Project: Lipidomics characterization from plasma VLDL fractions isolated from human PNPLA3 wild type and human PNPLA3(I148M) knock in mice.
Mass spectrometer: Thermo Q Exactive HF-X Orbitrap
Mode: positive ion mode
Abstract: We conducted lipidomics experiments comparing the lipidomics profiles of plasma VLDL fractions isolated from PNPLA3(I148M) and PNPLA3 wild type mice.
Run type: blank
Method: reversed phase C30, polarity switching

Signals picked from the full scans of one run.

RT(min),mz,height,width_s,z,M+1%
19.80,219.1449,2.5e5,24,-,-
19.80,327.1774,2.2e5,16,-,-
19.80,280.1759,2.0e5,5,-,-
19.80,356.3523,1.8e5,4,-,-
19.80,248.1239,1.7e5,10,-,-
19.82,329.1931,2.9e5,73,-,-
19.82,313.9960,2.7e5,85,-,-
19.82,224.8580,2.5e5,8,-,-
19.83,237.1334,3.2e5,102,-,-
19.83,408.3319,2.9e5,20,-,-
19.83,272.9695,2.9e5,33,-,-
19.83,688.5209,2.7e5,46,-,-
19.83,681.5936,2.6e5,15,-,-
19.83,231.1349,2.6e5,93,-,-
19.83,550.5390,2.4e5,18,-,-
19.83,308.2429,2.1e5,20,-,-
19.83,577.5121,1.7e5,6,-,-
19.85,413.3234,1.9e5,8,-,-
19.86,726.4632,2.2e5,4,-,-
19.86,339.1774,2.2e5,20,-,-
19.86,204.1593,2.1e5,14,-,-
19.86,837.5911,2.0e5,10,-,-
19.86,337.1604,1.9e5,7,-,-
19.88,204.1172,3.1e5,213,-,-
19.88,293.2697,2.7e5,90,-,-
19.88,718.7263,2.4e5,18,-,-
19.88,517.5096,2.0e5,8,-,-
19.88,309.1303,1.9e5,13,-,-
19.88,331.2087,1.9e5,7,-,-
19.89,684.2035,1.6e5,7,-,-
19.91,766.7175,3.0e5,27,-,-
19.91,947.9112,2.3e5,10,-,-
19.91,297.1669,2.0e5,7,-,-
19.91,341.1568,1.8e5,10,-,-
19.91,301.1258,1.5e5,5,-,-
19.92,444.3234,2.2e5,12,-,-
19.92,710.6156,2.1e5,11,-,-
19.92,221.1758,2.1e5,19,-,-
19.92,240.1704,1.8e5,18,-,-
19.95,707.4915,2.2e5,16,-,-
19.97,987.8939,2.3e5,6,-,-
19.98,945.8358,3.0e5,8,-,-
19.98,739.7034,2.5e5,14,-,-
19.98,255.1448,2.2e5,36,-,-
19.99,309.2031,2.6e5,16,-,-
19.99,453.3251,1.8e5,9,-,-
20.01,311.2555,2.5e5,56,-,-
20.01,704.6926,2.4e5,4,-,-
20.01,453.3980,2.3e5,17,-,-
20.01,268.1395,2.2e5,16,-,-
20.01,210.1793,2.1e5,9,-,-
20.02,726.4620,2.3e5,6,-,-
20.02,219.0857,1.8e5,10,-,-
20.04,545.5407,4.8e5,43,-,-
20.04,1521.3374,2.6e5,3,-,-
20.04,677.6596,2.5e5,7,-,-
20.04,244.1403,2.4e5,16,-,-
20.04,534.5438,2.3e5,16,-,-
20.05,388.2539,2.8e5,98,-,-
20.05,243.1564,2.2e5,20,-,-
20.05,335.9781,1.8e5,6,-,-
20.07,268.1759,2.3e5,25,-,-
20.07,408.3318,2.1e5,5,-,-
20.08,241.2020,2.6e5,37,-,-
20.08,759.2224,2.6e5,89,-,-
20.08,341.1931,2.2e5,18,-,-
20.08,219.1450,2.2e5,15,-,-
20.08,672.5259,2.0e5,13,-,-
20.10,221.1757,2.8e5,12,-,-
20.10,605.5785,2.4e5,5,-,-
20.11,323.1453,2.4e5,10,-,-
20.11,537.5051,2.2e5,8,-,-
20.11,204.1237,1.8e5,9,-,-
20.13,241.1293,2.5e5,90,-,-
20.13,791.6895,2.2e5,9,-,-
20.13,406.2928,2.2e5,11,-,-
20.13,496.3846,2.0e5,10,-,-
20.13,297.1669,1.8e5,7,-,-
20.14,414.2695,2.5e5,20,-,-
20.14,740.5778,2.5e5,5,-,-
20.14,787.6861,2.4e5,7,-,-
20.14,739.7037,2.2e5,15,-,-
20.14,815.7168,2.2e5,9,-,-
20.14,1288.1141,1.9e5,10,-,-
20.14,301.1258,1.9e5,6,-,-
20.14,752.6356,1.8e5,7,-,-
20.16,337.2342,2.3e5,7,-,-
20.16,452.3579,2.0e5,7,-,-
20.16,231.1197,2.0e5,10,-,-
20.17,248.1240,2.5e5,16,-,-
20.17,313.1617,2.3e5,36,-,-
20.17,830.7095,1.9e5,10,-,-
20.17,360.3234,1.8e5,6,-,-
20.18,240.1452,2.2e5,17,-,-
20.18,280.1761,1.7e5,6,-,-
20.20,494.4762,2.5e5,19,-,-
20.20,681.5927,2.4e5,10,-,-
20.20,706.5939,2.2e5,10,-,-
20.20,219.0858,2.1e5,5,-,-
20.21,601.6032,2.2e5,7,-,-
20.21,265.0033,2.2e5,27,-,-
20.23,249.1550,2.2e5,9,-,-
20.23,705.6915,2.1e5,22,-,-
20.24,1615.4567,4.1e5,4,1,97
20.24,542.4265,2.9e5,101,-,-
20.24,307.2488,2.7e5,18,-,-
20.24,719.6498,2.3e5,7,-,-
20.24,254.1608,2.2e5,10,-,-
20.24,210.1794,2.0e5,11,-,-
20.24,859.7612,1.9e5,10,-,-
20.24,213.1709,1.7e5,9,-,-
20.26,689.6412,4.2e5,101,-,-
20.26,212.1756,2.4e5,5,-,-
20.26,325.1981,2.4e5,22,-,-
20.26,430.3639,2.1e5,13,-,-
20.26,343.2240,2.1e5,28,-,-
20.26,506.5124,1.9e5,9,-,-
20.27,207.1603,4.1e5,359,-,-
20.27,248.0452,3.9e5,206,-,-
20.27,660.6088,3.5e5,145,-,-
20.27,287.1464,2.7e5,53,-,-
20.27,319.2841,2.6e5,44,-,-
20.27,1222.1055,2.6e5,5,-,-
20.27,664.6438,2.3e5,22,-,-
20.27,503.4936,2.2e5,5,-,-
20.27,341.1931,2.2e5,15,-,-
20.27,246.1203,1.7e5,6,-,-
20.29,211.1804,2.8e5,175,-,-
20.29,510.4035,2.7e5,41,-,-
20.29,740.5774,2.6e5,11,-,-
20.29,311.1824,2.3e5,32,-,-
20.29,311.1442,2.3e5,3,-,-
20.29,759.7524,2.2e5,8,-,-
20.29,801.4941,2.2e5,20,-,-
20.29,688.5213,1.8e5,10,-,-
20.30,248.1351,2.3e5,13,-,-
20.32,885.6740,3.3e5,4,-,-
20.32,863.6916,2.6e5,5,-,-
20.32,332.1487,2.5e5,9,-,-
20.32,263.1491,2.1e5,7,-,-
20.32,283.0699,1.9e5,5,-,-
20.32,202.1436,1.8e5,16,-,-
20.33,659.6041,4.0e5,297,-,-
20.33,1072.9431,2.3e5,17,-,-
20.33,453.3252,1.8e5,10,-,-
20.33,947.9118,1.7e5,5,-,-
20.34,261.1961,2.1e5,5,-,-
20.34,745.6973,1.9e5,6,-,-
20.34,444.3236,1.9e5,5,-,-
20.36,221.1756,2.5e5,16,-,-
20.36,409.2547,2.4e5,6,-,-
20.36,221.1008,2.0e5,7,-,-
20.36,991.8700,1.8e5,6,-,-
20.37,294.2275,1.9e5,16,-,-
20.39,624.6105,1.8e5,8,-,-
20.40,337.2340,2.2e5,13,-,-
20.40,806.7233,2.1e5,12,-,-
20.40,257.1605,1.9e5,19,-,-
20.42,226.1296,2.8e5,21,-,-
20.42,707.4917,2.3e5,8,-,-
20.42,503.4936,2.3e5,35,-,-
20.42,266.1472,1.6e5,10,-,-
20.43,295.2490,2.5e5,51,-,-
20.43,203.1389,2.4e5,73,-,-
20.43,295.2127,2.3e5,17,-,-
20.43,219.1450,2.2e5,4,-,-
20.43,255.1448,2.0e5,13,-,-
20.45,1713.4884,3.6e5,4,-,-
20.45,295.1876,3.1e5,165,-,-
20.45,746.7580,2.9e5,27,-,-
20.45,309.1302,2.9e5,17,-,-
20.45,265.2021,2.4e5,67,-,-
20.45,759.7527,2.1e5,7,-,-
20.45,309.2029,2.1e5,10,-,-
20.46,1699.4720,4.8e5,5,-,-
20.46,1690.4758,3.8e5,3,1,67
20.46,1673.4610,3.8e5,3,-,-
20.46,227.1865,3.2e5,52,-,-
20.46,248.1239,2.5e5,12,-,-
20.46,339.1772,2.4e5,36,-,-
20.46,297.1668,2.3e5,7,-,-
20.46,215.1753,2.2e5,10,-,-
20.46,263.1489,1.9e5,6,-,-
20.46,494.4761,1.9e5,9,-,-
20.48,210.1794,2.0e5,4,-,-
20.48,246.1204,1.8e5,8,-,-
20.49,1250.1374,4.4e5,8,1,123
20.49,1267.1547,3.5e5,7,1,101
20.49,1039.9501,3.1e5,5,-,-
20.49,409.1982,3.1e5,17,-,-
20.49,549.4817,2.6e5,48,-,-
20.50,1272.1189,4.4e5,6,1,73
20.50,248.1867,2.5e5,47,-,-
20.50,341.1567,2.0e5,11,-,-
20.52,341.1113,2.5e5,19,-,-
20.52,320.2556,2.1e5,6,-,-
20.53,632.5780,2.9e5,17,-,-
20.53,739.7037,2.4e5,13,-,-
20.53,631.6140,2.0e5,16,-,-
20.55,534.5439,2.6e5,18,-,-
